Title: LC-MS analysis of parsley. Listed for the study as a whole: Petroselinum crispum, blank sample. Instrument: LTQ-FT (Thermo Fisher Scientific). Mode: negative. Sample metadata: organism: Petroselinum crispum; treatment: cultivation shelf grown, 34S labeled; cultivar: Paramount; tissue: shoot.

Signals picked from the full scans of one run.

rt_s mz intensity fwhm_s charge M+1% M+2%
2340 703.3028 4.3e4 17 1 37 -
2340 1193.3800 3.5e4 18 - - -
2340 1017.2737 2.8e4 13 1 37 -
2340 449.1665 2.8e4 19 - - -
2340 783.3295 2.5e4 29 - - -
2342 433.2080 8.3e4 15 1 18 -
2342 353.1815 3.3e4 15 - - -
2342 439.1821 3.2e4 30 - - -
2342 544.2037 2.4e4 17 1 18 -
2344 649.2347 5.0e4 33 1 28 -
2344 857.1998 4.3e4 15 1 41 -
2344 811.1936 3.8e4 15 1 39 -
2344 607.2610 3.3e4 27 1 29 -
2347 679.1514 2.7e4 19 1 30 -
2349 523.2035 9.1e4 29 1 25 -
2349 391.1609 5.5e4 36 - - -
2349 537.2190 2.4e4 14 - - -
2354 819.3502 4.2e4 21 1 40 13
2354 541.2501 3.6e4 14 1 21 -
2356 681.1668 7.9e4 18 1 33 8
2356 643.2451 3.7e4 18 1 30 -
2356 1047.2848 2.7e4 16 1 54 18
2356 523.1670 2.3e4 22 - - -
2358 379.1974 4.8e4 16 1 22 -
2358 727.1728 3.1e4 18 1 34 -
2358 655.2453 2.6e4 18 1 32 -
2358 563.2344 2.6e4 20 1 24 -
2359 519.1343 9.4e4 20 1 24 -
2363 547.2399 2.9e4 18 1 24 -
2365 503.1771 1.0e5 19 1 22 -
2365 337.1504 5.0e4 17 1 19 -
2368 695.2186 9.0e4 19 1 31 8
2368 529.1199 3.1e4 17 1 24 -
2371 499.2398 5.3e4 15 1 27 -
2373 381.0826 2.8e4 23 - - -
2375 779.2764 2.6e4 23 1 41 -
2375 417.1403 2.3e4 19 - - -
2377 795.2923 2.5e4 11 1 22 -
2379 1189.3850 4.9e4 13 1 54 26
2379 835.3246 4.8e4 17 1 44 -
2379 503.1407 3.5e4 29 1 23 -
2379 1107.3426 3.4e4 13 1 57 23
2379 597.2400 3.2e4 17 1 25 -
2379 613.2137 3.1e4 19 1 33 -
2379 753.2825 2.9e4 13 1 32 -
2379 535.2032 2.9e4 32 - - -
2379 973.4515 2.7e4 13 1 36 -
2379 889.2980 2.6e4 11 1 47 -
2379 526.2144 2.6e4 13 1 32 -
2379 1033.4356 2.2e4 13 1 64 -
2380 961.4498 6.6e4 17 1 50 16
2382 647.2189 5.6e4 21 1 27 -
2382 525.2191 4.9e4 32 1 34 17
2382 879.4078 4.7e4 17 - - -
2382 353.1815 3.4e4 38 - - -
2382 849.3039 3.0e4 11 1 47 -
2382 767.2614 2.2e4 11 1 35 -
2384 593.2086 3.5e4 39 1 28 13
2384 341.0877 3.2e4 26 - - -
2384 843.3874 2.4e4 21 1 36 -
2388 379.1609 7.7e4 15 1 18 -
2388 345.0451 4.1e4 21 1 17 -
2388 327.1085 2.7e4 28 1 23 -
2388 397.1867 2.5e4 13 - - -
2388 883.3086 2.5e4 16 1 36 -
2388 597.1462 2.3e4 15 1 25 -
2390 877.3920 2.4e4 11 1 37 -
2390 869.3296 2.4e4 15 1 54 -
2392 649.2345 3.8e4 23 - - -
2392 995.4553 3.5e4 14 1 51 -
2392 499.1458 3.0e4 27 1 38 -
2392 587.1618 2.6e4 21 - - -
2394 863.4133 6.7e4 14 1 36 12
2394 450.1768 4.7e4 16 - - -
2394 511.1668 3.8e4 25 1 23 -
2394 603.1931 2.6e4 17 1 31 -
2396 447.1508 7.4e4 17 1 23 -
2396 401.1453 2.8e4 15 - - -
2396 731.3702 2.2e4 12 - - -
2398 1035.4296 2.3e4 17 1 41 27
2400 565.1774 5.2e4 19 1 27 -
2400 619.1664 4.7e4 13 1 30 -
2400 589.1773 2.9e4 26 - - -
2402 541.1776 2.6e4 22 1 23 -
2405 461.1665 9.9e4 15 1 18 -
2405 489.0874 7.3e4 20 1 16 -
2405 865.3350 4.0e4 11 1 38 25
2405 573.1827 3.4e4 20 1 31 -
2405 485.2240 2.6e4 16 - - -
2407 777.3185 2.8e4 10 1 30 -
2407 597.2401 2.6e4 18 1 26 -
2409 899.3558 1.2e5 10 1 46 10
2409 749.3604 7.1e4 11 1 40 10
2409 415.1610 6.6e4 27 1 21 -
2411 723.3079 1.1e5 11 1 33 -
2411 775.3030 6.3e4 15 1 39 -
2411 877.3715 4.7e4 15 1 42 -
2411 375.1661 3.7e4 21 1 22 -
2411 707.3138 3.3e4 30 - - -
2411 951.3510 3.3e4 11 1 43 -
2411 823.3604 2.8e4 15 1 48 -
2411 801.3550 2.3e4 13 1 42 -
2414 859.3242 8.9e4 15 1 41 13
2414 709.3290 8.4e4 16 1 36 -
2414 859.4182 4.4e4 13 1 45 -
2414 801.2097 2.4e4 13 1 43 -
2418 413.1454 4.3e4 20 1 18 -
2418 487.1459 2.8e4 21 - - -
2420 693.1673 5.0e4 16 1 34 -
2420 767.2254 3.2e4 16 1 31 -
2420 737.1574 3.1e4 18 1 36 -
2420 369.1556 2.6e4 18 1 24 -
2420 651.2871 2.4e4 33 1 33 -
2423 845.3096 3.7e4 11 1 42 -
2423 1103.2756 2.7e4 14 1 41 -
2423 573.1467 2.3e4 33 1 30 -
2425 627.2509 1.1e5 18 1 28 -
2425 525.2196 2.7e4 22 - - -
2425 235.1187 2.4e4 22 - - -
2427 431.1561 7.9e4 16 1 25 -
2427 775.3610 7.4e4 26 1 38 12
2427 843.2578 3.9e4 13 1 34 -
2427 827.3198 3.5e4 24 1 38 -
2427 365.1818 3.2e4 17 - - -
2427 504.1514 2.8e4 63 1 25 -
2427 677.2300 2.3e4 16 1 34 -
2429 687.3081 8.9e4 17 1 28 -
2429 503.1775 7.0e4 15 1 16 -
2429 707.2411 3.2e4 20 1 27 -
2429 587.1624 2.2e4 22 - - -
2432 629.2455 1.2e5 17 1 30 -
2432 367.1036 7.1e4 26 1 17 -
2432 741.3194 4.7e4 17 1 36 -
2432 773.3455 3.8e4 13 1 39 -
2432 831.3514 3.6e4 15 1 29 -
2432 1133.3241 3.5e4 15 1 54 -
2432 823.1941 2.9e4 23 - - -
2432 681.2015 2.7e4 19 - - -
2432 875.3207 2.3e4 13 1 57 -
2434 451.1823 3.2e4 19 1 24 -
2434 449.1668 3.0e4 23 - - -
2434 589.2141 2.6e4 23 1 28 -
2434 503.1985 2.5e4 24 - - -
2436 819.3506 1.0e5 13 1 37 9
2436 713.2879 6.5e4 19 1 32 -
2436 723.2720 4.4e4 17 1 35 -
2436 660.2148 3.0e4 15 1 23 -
2436 849.3043 2.3e4 16 1 34 -
2438 739.3038 9.7e4 19 1 33 -
2438 338.0883 4.7e4 29 1 20 -
2438 437.2028 4.3e4 16 1 17 -
2438 841.3721 2.9e4 17 1 34 -
2438 795.3301 2.3e4 29 1 41 -
2438 641.3028 2.2e4 16 1 29 -
2440 647.2193 4.8e4 14 1 29 -
2440 869.3659 3.2e4 12 1 33 -
2440 511.1671 2.9e4 21 1 23 -
2440 715.3036 2.2e4 15 1 37 -
2442 631.2610 4.6e4 17 1 32 -
2442 723.1780 3.0e4 17 1 40 -
2442 873.3036 2.9e4 26 1 45 -
2444 589.1774 8.8e4 25 1 24 -
2444 623.1981 3.6e4 27 - - -
2444 565.2505 3.5e4 26 1 32 -
2444 757.2563 2.9e4 26 1 29 -
2446 419.1924 3.4e4 23 1 30 -
2446 417.1767 2.8e4 17 1 23 -
2446 767.1678 2.6e4 23 - - -
2446 715.2458 2.3e4 19 1 30 -
2446 475.2186 2.3e4 13 - - -
2447 827.2614 1.1e5 11 1 37 -
2447 833.3447 5.9e4 13 1 51 -
2447 613.2138 5.8e4 13 1 36 -
2447 865.3346 2.2e4 17 1 29 -
2449 547.2400 1.2e5 19 1 26 -
2449 741.2612 5.2e4 15 1 37 -
2449 963.4083 3.5e4 11 1 51 -
2449 807.3294 3.0e4 15 1 42 -
2449 487.1458 2.9e4 21 - - -
2449 549.1828 2.7e4 11 1 30 -
2449 889.3713 2.6e4 13 1 47 -
2449 583.2032 2.5e4 19 - - -
2449 754.2554 2.3e4 13 1 32 -
2449 695.2193 2.3e4 19 1 35 -
2451 325.0928 3.8e4 23 - - -
2453 567.2659 2.6e4 13 - - -
2455 643.2241 3.8e4 15 1 39 -
2455 753.2612 3.4e4 13 1 23 -
2455 561.2189 2.9e4 13 1 26 -
2457 501.2190 1.2e5 14 1 18 -
2457 855.3508 1.0e5 14 1 39 10
2457 607.2608 8.9e4 16 1 29 -
2457 927.3145 2.8e4 14 1 56 -
2457 581.1876 2.7e4 16 1 28 -
2457 375.1660 2.7e4 32 - - -
2457 455.2135 2.6e4 14 - - -
2459 453.2341 1.0e5 20 1 18 -
2459 791.3348 3.3e4 27 1 33 -
2459 463.2186 2.9e4 18 - - -
2461 461.2029 6.2e4 22 - - -
